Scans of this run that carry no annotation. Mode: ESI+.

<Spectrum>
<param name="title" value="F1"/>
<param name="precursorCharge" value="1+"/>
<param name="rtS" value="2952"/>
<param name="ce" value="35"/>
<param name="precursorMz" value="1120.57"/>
<peak_mz>1102.51 1103.59 1007.51 1092.68 1021.43 860.52 1101.31 878.40 1092.07 991.50 1075.46 1005.76 1083.92 1104.98 1085.69 1084.82 989.48 959.32</peak_mz>
<I>100 74 56 36 23 20 17 17 15 15 14 14 12 12 11 11 10 10</I>
</Spectrum>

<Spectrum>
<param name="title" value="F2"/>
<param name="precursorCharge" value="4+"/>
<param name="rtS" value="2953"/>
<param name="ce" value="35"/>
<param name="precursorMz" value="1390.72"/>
<peak_mz>1561.23 1201.64 1632.89 1343.56 1437.49 1595.21 1517.75 1626.49 1543.29 1594.33 1671.27 1523.64 1315.98 1562.00 1045.66 1555.36 1505.59 1372.49</peak_mz>
<I>100 61 54 49 49 47 46 42 37 36 34 34 34 33 32 29 29 28</I>
</Spectrum>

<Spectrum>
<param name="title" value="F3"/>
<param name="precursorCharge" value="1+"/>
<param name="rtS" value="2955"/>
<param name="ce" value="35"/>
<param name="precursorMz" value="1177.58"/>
<peak_mz>1159.87 1064.52 1160.78 878.51 1159.24 1149.78 1149.09 1142.61 860.36 1102.50 950.40 1078.73 991.47 850.41 1063.72 861.25 1162.20 779.05</peak_mz>
<I>100 86 59 53 52 37 30 29 28 24 21 19 19 17 17 16 15 14</I>
</Spectrum>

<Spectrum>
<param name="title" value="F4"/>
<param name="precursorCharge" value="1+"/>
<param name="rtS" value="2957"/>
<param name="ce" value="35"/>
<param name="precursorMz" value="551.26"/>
<peak_mz>534.33 533.19 523.36 252.21 506.28 532.40 515.00 516.27 438.10 437.16 347.33 456.99 507.19 531.09 363.19 505.29 414.33 550.87</peak_mz>
<I>100 78 29 23 14 13 13 12 11 9 8 7 6 6 6 6 5 4</I>
</Spectrum>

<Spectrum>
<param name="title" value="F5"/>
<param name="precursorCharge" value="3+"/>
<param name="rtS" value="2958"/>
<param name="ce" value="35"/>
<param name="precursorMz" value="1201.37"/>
<peak_mz>1183.95 1183.33 1184.84 1158.03 951.28 1045.63 1171.78 1141.88 1166.73 758.55 1141.22 826.52 932.58 940.62 836.82 1165.59 1157.33 845.60</peak_mz>
<I>100 70 68 37 32 32 30 29 26 25 23 21 20 20 20 20 19 16</I>
</Spectrum>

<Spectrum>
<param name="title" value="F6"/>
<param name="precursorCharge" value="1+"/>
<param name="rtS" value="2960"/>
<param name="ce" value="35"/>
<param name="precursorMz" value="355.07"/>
<peak_mz>267.09 337.01 285.00 338.23 336.26 355.04 327.22 313.96 339.14 335.03 290.94 270.04 319.01 253.16 310.34 312.88 284.39 311.13</peak_mz>
<I>100 39 12 7 6 4 4 3 3 3 3 3 3 3 3 3 2 2</I>
</Spectrum>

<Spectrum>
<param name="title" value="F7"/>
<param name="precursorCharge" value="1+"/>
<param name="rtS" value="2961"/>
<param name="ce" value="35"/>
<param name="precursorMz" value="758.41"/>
<peak_mz>740.34 741.49 714.26 739.46 721.88 643.85 698.07 698.90 711.97 737.80 723.75 480.37 673.79 601.58 723.03 663.08 706.02 661.95</peak_mz>
<I>100 59 31 27 25 25 19 17 11 11 9 9 9 9 8 7 6 6</I>
</Spectrum>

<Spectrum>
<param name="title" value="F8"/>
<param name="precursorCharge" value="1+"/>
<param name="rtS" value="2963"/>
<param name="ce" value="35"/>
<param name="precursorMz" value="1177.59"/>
<peak_mz>1159.64 1160.72 1064.56 878.56 1078.34 1149.75 860.57 1102.54 991.39 1158.83 1156.97 861.61 1132.64 973.75 1142.61 963.53 1045.97 1140.88</peak_mz>
<I>100 88 48 47 31 31 27 21 20 19 18 17 16 14 13 13 13 12</I>
</Spectrum>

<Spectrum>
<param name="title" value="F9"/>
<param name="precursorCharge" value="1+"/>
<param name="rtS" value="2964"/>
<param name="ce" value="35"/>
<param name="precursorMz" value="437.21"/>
<peak_mz>419.14 409.18 249.15 267.12 418.40 324.11 436.94 420.07 352.04 393.08 391.10 342.98 392.43 401.08 221.21 306.11 290.37 417.07</peak_mz>
<I>100 73 38 31 18 14 12 12 11 8 8 8 6 6 6 5 5 5</I>
</Spectrum>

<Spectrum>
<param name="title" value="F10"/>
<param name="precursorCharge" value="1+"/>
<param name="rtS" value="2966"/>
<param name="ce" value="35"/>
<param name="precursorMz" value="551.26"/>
<peak_mz>534.30 533.19 523.37 252.12 437.08 516.21 506.33 438.12 515.04 457.12 530.93 532.19 505.12 347.18 507.32 363.13 522.69 491.74</peak_mz>
<I>100 88 26 20 18 17 13 13 11 11 10 10 8 7 7 7 7 6</I>
</Spectrum>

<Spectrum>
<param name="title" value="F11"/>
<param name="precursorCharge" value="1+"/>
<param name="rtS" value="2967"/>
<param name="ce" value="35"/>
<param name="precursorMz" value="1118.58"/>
<peak_mz>1102.51 1103.48 1007.53 1092.51 878.40 991.45 1101.69 989.28 1006.76 890.46 960.32 964.90 892.85 1021.44 793.54 1074.34 1098.18 1104.48</peak_mz>
<I>100 74 54 43 23 21 19 17 16 16 15 15 15 14 14 13 12 11</I>
</Spectrum>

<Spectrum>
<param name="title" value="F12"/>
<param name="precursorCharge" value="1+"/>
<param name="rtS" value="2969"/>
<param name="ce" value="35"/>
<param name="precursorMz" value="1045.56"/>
<peak_mz>1027.73 1028.65 1015.53 1026.91 1001.72 758.49 1014.24 992.13 1010.46 1024.96 1009.62 1001.00 741.64 827.51 1008.72 1024.18 521.24 931.51</peak_mz>
<I>100 51 42 31 22 20 11 11 11 10 10 9 9 8 7 7 7 7</I>
</Spectrum>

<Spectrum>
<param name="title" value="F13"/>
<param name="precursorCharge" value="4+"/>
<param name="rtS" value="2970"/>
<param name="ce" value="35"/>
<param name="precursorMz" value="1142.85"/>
<peak_mz>1438.02 1437.17 1201.56 1045.71 848.13 836.66 951.34 932.40 1258.94 1332.02 1289.31 1115.95 1264.79 1259.69 1338.20 758.60 1046.80 1075.65</peak_mz>
<I>100 65 63 61 53 53 49 49 44 36 31 31 30 30 29 29 28 28</I>
</Spectrum>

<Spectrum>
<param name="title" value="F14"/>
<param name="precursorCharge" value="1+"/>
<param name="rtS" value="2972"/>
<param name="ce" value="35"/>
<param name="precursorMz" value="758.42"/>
<peak_mz>739.98 740.69 741.52 698.42 714.65 643.82 722.12 713.91 480.27 723.29 699.37 711.93 738.32 694.77 566.12 680.89 739.33 671.45</peak_mz>
<I>100 83 65 35 33 31 21 17 15 15 14 14 12 11 11 11 10 10</I>
</Spectrum>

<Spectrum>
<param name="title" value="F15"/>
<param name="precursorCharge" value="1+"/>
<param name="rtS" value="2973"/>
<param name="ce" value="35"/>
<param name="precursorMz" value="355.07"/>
<peak_mz>266.97 337.07 285.06 336.31 327.06 339.19 338.11 313.85 311.04 284.38 291.10 309.15 310.23 253.34 334.96 319.02 345.84 325.06</peak_mz>
<I>100 33 10 8 5 4 4 3 3 3 3 3 3 2 2 2 2 2</I>
</Spectrum>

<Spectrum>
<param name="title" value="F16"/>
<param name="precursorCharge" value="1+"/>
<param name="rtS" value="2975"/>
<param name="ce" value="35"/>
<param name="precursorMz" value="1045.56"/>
<peak_mz>1027.65 1028.50 1001.64 758.48 1026.90 1015.73 1009.66 845.52 741.62 985.60 1010.59 983.57 521.25 931.53 1008.88 1030.10 992.60 997.67</peak_mz>
<I>100 36 35 31 29 25 17 11 11 10 10 10 10 8 8 8 7 7</I>
</Spectrum>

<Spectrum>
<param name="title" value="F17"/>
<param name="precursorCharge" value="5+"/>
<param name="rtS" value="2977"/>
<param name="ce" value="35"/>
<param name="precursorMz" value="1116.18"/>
<peak_mz>1103.28 1099.59 1228.80 1224.88 1201.57 932.77 1097.41 1045.69 1098.16 1100.28 758.43 1253.64 1008.86 1256.96 1343.80 836.55 1185.35 1213.09</peak_mz>
<I>100 71 55 51 46 44 38 32 31 29 29 29 27 27 26 26 26 24</I>
</Spectrum>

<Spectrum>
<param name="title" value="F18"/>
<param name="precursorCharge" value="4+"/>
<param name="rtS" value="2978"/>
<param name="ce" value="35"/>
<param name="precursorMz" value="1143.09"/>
<peak_mz>1124.73 1437.36 1201.83 1438.16 998.70 1438.93 758.59 1110.72 1202.70 1331.90 1270.94 1084.68 1129.70 1045.57 932.48 951.07 1265.42 1126.79</peak_mz>
<I>100 99 72 70 53 51 47 44 41 38 37 36 34 34 34 33 33 32</I>
</Spectrum>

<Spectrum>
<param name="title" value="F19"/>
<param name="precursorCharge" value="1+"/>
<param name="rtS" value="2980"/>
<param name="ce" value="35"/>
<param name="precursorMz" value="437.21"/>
<peak_mz>419.11 409.21 249.05 267.20 418.32 342.93 392.22 324.17 400.86 393.07 416.99 352.24 420.18 391.13 221.10 365.00 377.07 381.01</peak_mz>
<I>100 46 29 22 13 12 11 10 9 8 8 7 6 5 5 4 4 4</I>
</Spectrum>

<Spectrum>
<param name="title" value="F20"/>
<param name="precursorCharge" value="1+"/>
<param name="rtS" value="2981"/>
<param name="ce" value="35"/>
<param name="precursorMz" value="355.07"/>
<peak_mz>267.02 336.84 284.98 339.14 327.20 338.10 311.06 334.97 290.90 354.83 313.92 297.11 325.95 253.14 319.08 309.05 270.32 281.21</peak_mz>
<I>100 37 13 6 5 4 4 4 3 3 3 3 2 2 2 2 2 2</I>
</Spectrum>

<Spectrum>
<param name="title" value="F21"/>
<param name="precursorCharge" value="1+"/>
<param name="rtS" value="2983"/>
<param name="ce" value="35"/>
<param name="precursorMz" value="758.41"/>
<peak_mz>739.87 740.64 741.62 698.73 643.99 714.63 722.97 722.09 720.06 713.99 663.65 661.80 695.83 678.11 685.45 671.40 697.67 737.66</peak_mz>
<I>100 84 65 54 30 26 22 19 17 16 16 13 12 11 11 10 10 10</I>
</Spectrum>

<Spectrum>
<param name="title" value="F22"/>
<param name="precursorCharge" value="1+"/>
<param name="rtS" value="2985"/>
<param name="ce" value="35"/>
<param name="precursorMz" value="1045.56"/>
<peak_mz>1027.58 1026.70 1028.67 1015.74 758.61 1001.64 1009.92 909.04 1002.91 931.22 997.22 1015.00 845.53 698.53 750.59 959.08 1009.12 590.44</peak_mz>
<I>100 23 20 20 16 15 9 8 8 7 7 6 6 6 6 5 5 5</I>
</Spectrum>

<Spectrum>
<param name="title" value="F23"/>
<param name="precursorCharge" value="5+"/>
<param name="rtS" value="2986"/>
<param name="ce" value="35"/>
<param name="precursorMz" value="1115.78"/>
<peak_mz>1099.30 1196.44 1224.76 1100.22 958.92 1201.68 1103.27 1098.18 1056.19 1090.22 932.51 1045.47 1097.26 931.30 1256.88 1445.54 1096.11 836.50</peak_mz>
<I>100 67 67 59 57 51 50 49 47 45 39 38 34 33 32 31 30 29</I>
</Spectrum>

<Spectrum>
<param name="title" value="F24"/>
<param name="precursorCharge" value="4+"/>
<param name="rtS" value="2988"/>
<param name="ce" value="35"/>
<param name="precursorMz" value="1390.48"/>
<peak_mz>1594.42 1523.82 1201.59 1633.01 1480.68 1561.27 932.49 1437.59 1343.26 1555.62 1670.61 1372.86 1627.17 1438.45 1572.77 1475.53 1562.13 1045.58</peak_mz>
<I>100 97 91 86 63 62 58 56 54 53 53 52 49 48 48 44 42 40</I>
</Spectrum>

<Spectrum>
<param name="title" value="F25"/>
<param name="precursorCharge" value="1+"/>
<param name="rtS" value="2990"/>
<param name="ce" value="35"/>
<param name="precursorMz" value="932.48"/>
<peak_mz>914.73 914.00 915.54 902.53 817.86 884.63 888.54 741.31 872.86 895.69 758.52 885.76 896.37 579.13 897.11 872.03 887.50 911.86</peak_mz>
<I>100 89 61 46 35 30 28 26 26 19 19 17 15 15 15 15 15 15</I>
</Spectrum>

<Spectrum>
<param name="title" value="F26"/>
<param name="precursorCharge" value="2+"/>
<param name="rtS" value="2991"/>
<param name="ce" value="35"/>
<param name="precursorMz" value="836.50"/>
<peak_mz>819.22 818.37 1045.66 932.60 827.79 800.52 722.97 1046.72 817.06 627.42 933.62 1201.76 714.76 601.25 758.48 700.58 722.14 740.47</peak_mz>
<I>100 78 73 57 37 34 31 30 28 26 26 24 24 24 23 20 17 16</I>
</Spectrum>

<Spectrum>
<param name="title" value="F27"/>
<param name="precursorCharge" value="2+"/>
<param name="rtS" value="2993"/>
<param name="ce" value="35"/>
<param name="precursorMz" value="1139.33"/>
<peak_mz>1120.65 1121.54 1124.03 1122.49 1092.66 1438.23 1025.38 1429.27 1111.98 1260.01 1045.42 1124.64 1251.70 1106.80 953.27 1422.54 1102.83 1064.35</peak_mz>
<I>100 44 36 28 28 25 24 23 22 22 21 21 21 20 18 18 17 17</I>
</Spectrum>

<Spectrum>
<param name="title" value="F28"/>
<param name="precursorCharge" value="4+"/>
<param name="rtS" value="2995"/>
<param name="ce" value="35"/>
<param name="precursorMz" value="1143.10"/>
<peak_mz>1289.08 1437.58 1124.48 958.78 1438.95 1045.77 932.55 1438.24 1380.93 1126.63 1201.72 1035.93 1213.13 1207.58 1125.27 1332.08 1245.67 836.75</peak_mz>
<I>100 95 87 62 60 55 52 52 48 43 43 43 42 42 41 41 41 39</I>
</Spectrum>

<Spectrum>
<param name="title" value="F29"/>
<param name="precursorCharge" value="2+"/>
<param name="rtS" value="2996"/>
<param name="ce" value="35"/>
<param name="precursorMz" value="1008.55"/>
<peak_mz>951.29 836.79 1045.61 932.54 1201.80 971.54 991.55 1084.59 1202.69 845.47 990.49 989.53 894.04 1314.90 758.37 942.87 601.63 1085.61</peak_mz>
<I>100 86 74 68 65 53 35 27 27 25 23 22 22 20 16 14 13 13</I>
</Spectrum>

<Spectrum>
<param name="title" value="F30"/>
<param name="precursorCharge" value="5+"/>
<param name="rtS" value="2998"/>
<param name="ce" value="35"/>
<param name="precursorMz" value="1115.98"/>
<peak_mz>1285.73 1103.63 1098.62 959.33 1099.55 845.59 951.49 1224.87 1171.85 1202.69 1229.03 1176.02 1201.53 1056.23 1200.02 1045.62 1094.28 837.29</peak_mz>
<I>100 96 77 73 66 65 61 59 59 58 56 54 52 50 48 43 40 38</I>
</Spectrum>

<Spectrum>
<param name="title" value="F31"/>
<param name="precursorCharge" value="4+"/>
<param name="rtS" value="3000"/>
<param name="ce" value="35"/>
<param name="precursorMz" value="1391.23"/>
<peak_mz>1437.63 1202.54 1316.19 1343.63 1633.29 1556.39 1561.70 1830.74 1518.04 1045.53 1479.88 1201.56 1337.99 1524.11 1498.37 1372.65 951.01 1370.58</peak_mz>
<I>100 87 72 68 64 63 61 41 38 37 37 37 36 35 32 30 29 28</I>
</Spectrum>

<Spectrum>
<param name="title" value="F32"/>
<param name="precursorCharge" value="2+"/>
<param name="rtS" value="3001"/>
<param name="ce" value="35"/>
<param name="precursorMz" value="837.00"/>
<peak_mz>818.24 818.89 740.57 1045.63 932.63 827.82 801.11 819.60 627.29 658.12 933.63 758.45 1046.59 722.41 816.92 1201.77 1202.84 741.64</peak_mz>
<I>100 86 68 67 55 44 42 42 40 31 31 30 28 26 24 23 20 20</I>
</Spectrum>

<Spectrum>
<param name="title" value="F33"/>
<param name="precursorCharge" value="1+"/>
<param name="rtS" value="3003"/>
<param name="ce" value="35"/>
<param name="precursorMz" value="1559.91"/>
<peak_mz>1541.94 1540.85 1514.90 1528.87 1535.12 1402.72 1498.83 1523.81 1529.85 1542.86 514.48 1522.87 1183.92 969.47 1299.02 1388.74 1283.96 1497.90</peak_mz>
<I>100 95 53 47 39 33 30 27 25 24 23 19 18 17 17 16 16 16</I>
</Spectrum>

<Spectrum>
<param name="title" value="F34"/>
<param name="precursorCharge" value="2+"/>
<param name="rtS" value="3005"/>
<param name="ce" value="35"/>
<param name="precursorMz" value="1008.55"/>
<peak_mz>951.36 1045.60 836.56 971.57 932.53 1201.75 837.31 991.40 1084.70 933.54 952.21 845.44 1202.89 990.49 972.58 942.82 758.58 989.87</peak_mz>
<I>100 54 45 44 44 36 34 30 26 24 23 22 19 16 16 15 14 13</I>
</Spectrum>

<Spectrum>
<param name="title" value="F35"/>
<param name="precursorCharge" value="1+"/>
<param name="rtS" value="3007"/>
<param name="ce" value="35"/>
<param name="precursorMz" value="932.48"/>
<peak_mz>914.63 913.81 888.39 902.20 896.30 884.58 885.77 902.82 817.78 872.61 818.55 915.75 758.35 698.37 740.91 796.01 893.91 741.75</peak_mz>
<I>100 71 42 29 27 27 24 22 18 17 16 16 14 14 14 14 13 12</I>
</Spectrum>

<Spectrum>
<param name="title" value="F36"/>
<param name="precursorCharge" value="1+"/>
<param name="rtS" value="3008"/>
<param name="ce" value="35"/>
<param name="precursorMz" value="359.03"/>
<peak_mz>341.02 340.19 358.66 211.97 342.16 317.95 269.06 323.14 330.39 270.01 313.14 327.12 331.31 244.52 314.32 211.30 338.86 300.71</peak_mz>
<I>100 20 11 11 10 8 7 7 6 5 5 5 4 4 4 4 3 3</I>
</Spectrum>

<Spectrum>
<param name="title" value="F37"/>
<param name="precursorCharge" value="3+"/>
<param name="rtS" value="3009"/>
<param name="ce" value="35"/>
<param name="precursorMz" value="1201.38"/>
<peak_mz>1183.66 1184.75 1157.74 1171.43 1045.58 1141.69 826.65 1044.55 1343.50 1165.78 940.70 1334.85 1182.97 1444.09 951.14 758.60 1182.08 1172.71</peak_mz>
<I>100 69 67 41 40 32 25 25 21 20 20 20 19 19 18 18 17 17</I>
</Spectrum>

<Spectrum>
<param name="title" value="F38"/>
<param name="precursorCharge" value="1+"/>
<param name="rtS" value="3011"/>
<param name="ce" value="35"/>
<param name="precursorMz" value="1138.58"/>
<peak_mz>1119.61 1120.66 1123.70 1109.88 1113.42 1093.50 1009.88 1023.62 1024.61 952.66 959.13 1084.27 1056.74 1037.46 1117.71 1038.54 1118.64 1046.13</peak_mz>
<I>100 64 39 28 27 26 25 25 24 24 22 17 17 17 16 16 16 15</I>
</Spectrum>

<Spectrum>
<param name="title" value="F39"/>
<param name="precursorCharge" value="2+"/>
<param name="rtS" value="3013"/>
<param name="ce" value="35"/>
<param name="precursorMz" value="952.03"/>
<peak_mz>836.97 933.58 856.45 837.77 932.65 1045.62 1201.67 915.67 934.52 1046.74 920.19 1202.60 758.62 857.38 931.93 942.80 780.40 969.65</peak_mz>
<I>100 66 44 36 32 29 25 25 25 22 16 16 15 15 13 12 11 11</I>
</Spectrum>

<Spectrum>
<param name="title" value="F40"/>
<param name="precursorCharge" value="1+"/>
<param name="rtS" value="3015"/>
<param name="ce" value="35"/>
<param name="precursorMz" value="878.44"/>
<peak_mz>860.43 861.44 765.47 850.58 859.52 779.41 843.51 833.51 764.48 849.85 842.38 761.33 551.15 763.34 692.46 832.64 664.41 818.77</peak_mz>
<I>100 84 51 47 19 17 16 16 15 14 11 11 11 10 9 9 8 8</I>
</Spectrum>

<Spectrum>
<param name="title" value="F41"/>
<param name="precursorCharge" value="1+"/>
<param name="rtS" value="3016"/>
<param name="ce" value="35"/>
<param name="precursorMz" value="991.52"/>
<peak_mz>973.58 878.51 974.53 963.62 972.75 876.82 892.43 946.33 956.29 861.46 551.07 954.94 860.60 761.49 763.68 859.89 692.40 874.58</peak_mz>
<I>100 75 68 57 38 30 24 18 15 13 12 12 12 9 9 9 9 8</I>
</Spectrum>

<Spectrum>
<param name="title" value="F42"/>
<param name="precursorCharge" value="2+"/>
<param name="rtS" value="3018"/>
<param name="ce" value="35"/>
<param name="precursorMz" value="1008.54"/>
<peak_mz>951.38 836.82 932.54 990.34 1045.85 1201.77 991.54 971.58 942.67 1084.73 780.08 989.68 1314.70 893.88 845.51 992.68 987.13 943.84</peak_mz>
<I>100 69 65 54 48 48 43 35 27 26 23 22 20 19 19 16 15 13</I>
</Spectrum>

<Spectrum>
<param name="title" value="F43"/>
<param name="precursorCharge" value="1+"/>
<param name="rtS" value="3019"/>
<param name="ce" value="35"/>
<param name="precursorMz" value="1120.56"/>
<peak_mz>1102.62 1103.54 1102.02 1007.45 1092.66 1062.95 1100.08 1074.90 1075.66 1021.63 1085.10 1080.28 860.89 1005.87 1066.01 889.70 1098.61 1090.17</peak_mz>
<I>100 90 69 65 63 31 29 23 23 22 21 21 21 17 17 17 16 16</I>
</Spectrum>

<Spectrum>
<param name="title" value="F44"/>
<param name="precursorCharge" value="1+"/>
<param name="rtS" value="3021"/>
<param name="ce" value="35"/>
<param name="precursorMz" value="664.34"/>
<peak_mz>646.14 647.31 645.26 636.32 628.03 551.37 550.03 569.88 604.92 619.50 644.12 618.23 579.33 620.28 603.97 535.35 629.65 517.35</peak_mz>
<I>100 61 25 24 18 18 13 11 11 10 10 9 7 7 6 6 5 5</I>
</Spectrum>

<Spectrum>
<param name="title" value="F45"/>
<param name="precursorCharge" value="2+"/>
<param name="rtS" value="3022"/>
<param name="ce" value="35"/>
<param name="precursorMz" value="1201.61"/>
<peak_mz>1183.61 1184.80 1157.80 1141.92 1153.62 1045.80 1171.76 951.26 1179.43 758.49 1129.69 826.53 1161.92 1469.76 932.61 1122.79 940.68 1181.56</peak_mz>
<I>100 33 28 27 24 23 22 22 18 17 16 13 12 11 11 11 11 11</I>
</Spectrum>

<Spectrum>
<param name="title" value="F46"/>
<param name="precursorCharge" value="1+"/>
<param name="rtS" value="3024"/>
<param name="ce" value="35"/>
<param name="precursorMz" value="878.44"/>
<peak_mz>860.33 861.51 850.39 765.25 763.77 843.48 833.58 779.47 551.26 832.80 692.40 761.41 650.47 831.62 747.32 664.38 762.41 859.29</peak_mz>
<I>100 76 62 45 19 17 14 13 12 11 11 10 9 8 8 8 7 7</I>
</Spectrum>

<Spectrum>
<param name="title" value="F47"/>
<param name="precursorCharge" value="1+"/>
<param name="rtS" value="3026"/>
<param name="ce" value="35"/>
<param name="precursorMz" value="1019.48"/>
<peak_mz>1001.39 847.50 873.37 891.44 845.37 855.22 829.47 701.40 983.25 447.24 1000.32 718.30 719.38 734.46 998.92 736.25 960.11 985.38</peak_mz>
<I>100 64 50 26 22 16 15 14 11 8 8 8 7 6 5 5 4 4</I>
</Spectrum>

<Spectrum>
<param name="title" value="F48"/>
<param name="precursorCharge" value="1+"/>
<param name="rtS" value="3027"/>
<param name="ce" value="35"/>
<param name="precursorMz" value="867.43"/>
<peak_mz>849.05 839.45 849.95 626.10 752.95 820.99 831.27 807.91 846.89 832.35 684.58 804.25 730.97 685.35 837.48 821.77 822.96 772.52</peak_mz>
<I>100 65 46 22 22 20 18 11 10 9 8 8 7 7 7 7 6 6</I>
</Spectrum>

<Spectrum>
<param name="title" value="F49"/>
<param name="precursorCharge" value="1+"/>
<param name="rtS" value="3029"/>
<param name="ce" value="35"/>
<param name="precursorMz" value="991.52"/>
<peak_mz>878.46 973.47 974.44 972.50 963.53 877.05 946.56 860.44 954.83 805.54 854.98 945.17 955.58 936.91 956.34 961.32 862.68 970.84</peak_mz>
<I>100 96 85 62 55 34 27 22 17 16 15 13 12 12 12 11 10 10</I>
</Spectrum>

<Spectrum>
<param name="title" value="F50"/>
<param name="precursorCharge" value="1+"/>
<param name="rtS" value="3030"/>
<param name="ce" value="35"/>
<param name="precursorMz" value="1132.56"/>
<peak_mz>1114.66 986.52 847.45 1113.81 968.54 1004.52 1095.72 1033.34 941.54 1117.63 663.43 686.41 1058.84 1111.52 849.67 736.18 1109.63 829.56</peak_mz>
<I>100 59 39 35 25 19 17 17 13 12 12 12 12 12 12 12 12 11</I>
</Spectrum>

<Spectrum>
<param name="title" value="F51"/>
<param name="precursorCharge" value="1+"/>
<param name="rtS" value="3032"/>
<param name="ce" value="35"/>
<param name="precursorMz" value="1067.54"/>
<peak_mz>1049.54 1048.64 952.69 1039.48 953.51 1030.40 838.00 1031.28 954.42 1051.03 1045.93 1021.08 1037.66 781.09 826.32 1028.80 1046.84 930.66</peak_mz>
<I>100 72 40 30 28 22 22 20 19 17 17 17 16 15 15 15 15 15</I>
</Spectrum>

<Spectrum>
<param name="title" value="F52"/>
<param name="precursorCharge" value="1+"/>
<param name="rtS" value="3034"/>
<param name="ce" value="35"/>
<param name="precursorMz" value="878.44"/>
<peak_mz>861.48 860.58 850.57 859.83 765.56 763.67 833.55 843.35 849.97 761.34 764.93 779.46 551.37 831.66 832.49 579.49 842.25 664.51</peak_mz>
<I>100 72 48 45 41 24 22 17 16 15 15 14 12 11 11 10 10 10</I>
</Spectrum>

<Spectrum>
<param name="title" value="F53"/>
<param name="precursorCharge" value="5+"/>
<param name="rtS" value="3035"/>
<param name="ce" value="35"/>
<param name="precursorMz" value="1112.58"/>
<peak_mz>1224.88 1196.16 1053.03 1281.88 1171.05 1437.99 1094.77 959.10 1202.12 932.56 1248.94 952.95 1196.95 1253.38 1265.77 1094.03 1068.48 1345.16</peak_mz>
<I>100 63 54 53 53 42 42 38 37 36 35 35 34 33 31 30 30 29</I>
</Spectrum>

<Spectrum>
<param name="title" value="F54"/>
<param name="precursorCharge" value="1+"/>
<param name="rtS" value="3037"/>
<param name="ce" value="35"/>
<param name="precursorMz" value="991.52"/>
<peak_mz>878.32 974.60 973.46 963.71 972.51 946.62 956.38 876.88 954.37 854.79 860.46 892.51 862.58 876.12 765.60 861.46 551.12 945.33</peak_mz>
<I>100 88 84 66 30 24 24 21 18 16 15 12 11 11 10 8 8 8</I>
</Spectrum>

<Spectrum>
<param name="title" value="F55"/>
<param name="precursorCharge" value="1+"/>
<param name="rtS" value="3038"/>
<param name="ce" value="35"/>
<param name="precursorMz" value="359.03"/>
<peak_mz>341.09 340.45 342.11 330.25 317.91 212.14 315.02 270.19 331.21 327.02 313.14 359.12 329.02 268.30 339.12 271.05 323.11 285.24</peak_mz>
<I>100 34 12 10 9 7 7 6 6 5 5 4 4 4 4 3 3 3</I>
</Spectrum>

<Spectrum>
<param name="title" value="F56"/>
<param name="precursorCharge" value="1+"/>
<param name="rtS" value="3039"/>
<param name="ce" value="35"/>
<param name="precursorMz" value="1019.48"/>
<peak_mz>1001.62 1000.86 873.32 847.54 891.11 447.29 846.93 1004.82 904.68 992.89 663.20 974.77 855.38 987.51 845.04 931.75 869.50 938.45</peak_mz>
<I>100 82 42 38 23 20 16 16 15 14 13 13 13 12 11 11 10 10</I>
</Spectrum>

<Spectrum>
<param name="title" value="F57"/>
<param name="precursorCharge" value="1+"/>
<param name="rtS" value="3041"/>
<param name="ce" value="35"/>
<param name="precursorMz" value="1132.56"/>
<peak_mz>1114.71 1113.92 1095.65 1087.77 986.39 1035.38 1085.94 1017.31 1107.83 1079.89 1099.12 804.36 847.66 906.51 1018.13 1105.18 1043.82 1004.51</peak_mz>
<I>100 95 53 37 32 29 29 24 22 19 19 18 18 18 18 17 17 16</I>
</Spectrum>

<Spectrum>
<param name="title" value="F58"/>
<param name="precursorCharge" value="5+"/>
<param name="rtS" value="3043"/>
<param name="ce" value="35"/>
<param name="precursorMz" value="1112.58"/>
<peak_mz>1225.08 958.90 1437.89 1281.70 1196.36 1252.93 1094.65 953.70 1171.26 932.52 1343.44 1191.70 1090.35 1045.54 1277.45 1053.41 1428.89 1175.37</peak_mz>
<I>100 49 32 31 30 24 24 24 24 23 23 21 19 18 18 17 16 16</I>
</Spectrum>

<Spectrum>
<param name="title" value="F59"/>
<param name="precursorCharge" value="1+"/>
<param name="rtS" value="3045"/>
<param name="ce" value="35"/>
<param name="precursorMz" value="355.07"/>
<peak_mz>266.96 337.00 284.85 336.23 327.22 339.17 335.01 311.10 313.64 309.09 269.04 290.96 338.02 260.86 318.86 326.25 354.99 294.61</peak_mz>
<I>100 33 10 9 4 4 3 3 3 3 3 2 2 2 2 2 2 1</I>
</Spectrum>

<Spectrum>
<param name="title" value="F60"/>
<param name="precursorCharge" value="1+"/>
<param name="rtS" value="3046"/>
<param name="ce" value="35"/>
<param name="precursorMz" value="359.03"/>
<peak_mz>341.04 340.37 358.84 342.05 269.98 315.12 339.11 313.01 317.91 314.24 268.96 327.00 265.07 323.22 330.45 331.10 212.23 275.14</peak_mz>
<I>100 39 11 8 7 7 7 6 6 6 5 5 5 4 4 4 4 4</I>
</Spectrum>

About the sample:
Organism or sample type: Homo sapiens
Acquired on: Thermo LTQ XL
Preparation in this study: Sweat pooled, frozen, lyophilized; SDS-PAGE in 2 gels (175 ug peptides or 2 ug protein), slices excised, in-gel digested, reversed-phase nanoLC-MS/MS (Easy-Spray PepMap) on LTQ XL.
Fraction: gel slice 8
Treatment: exercise on treadmill
Method: gel loaded with 175ug_Peptide
Material: sweat
Project: The in-gel proteomic characterization of exercise-induced sweat - (part III)
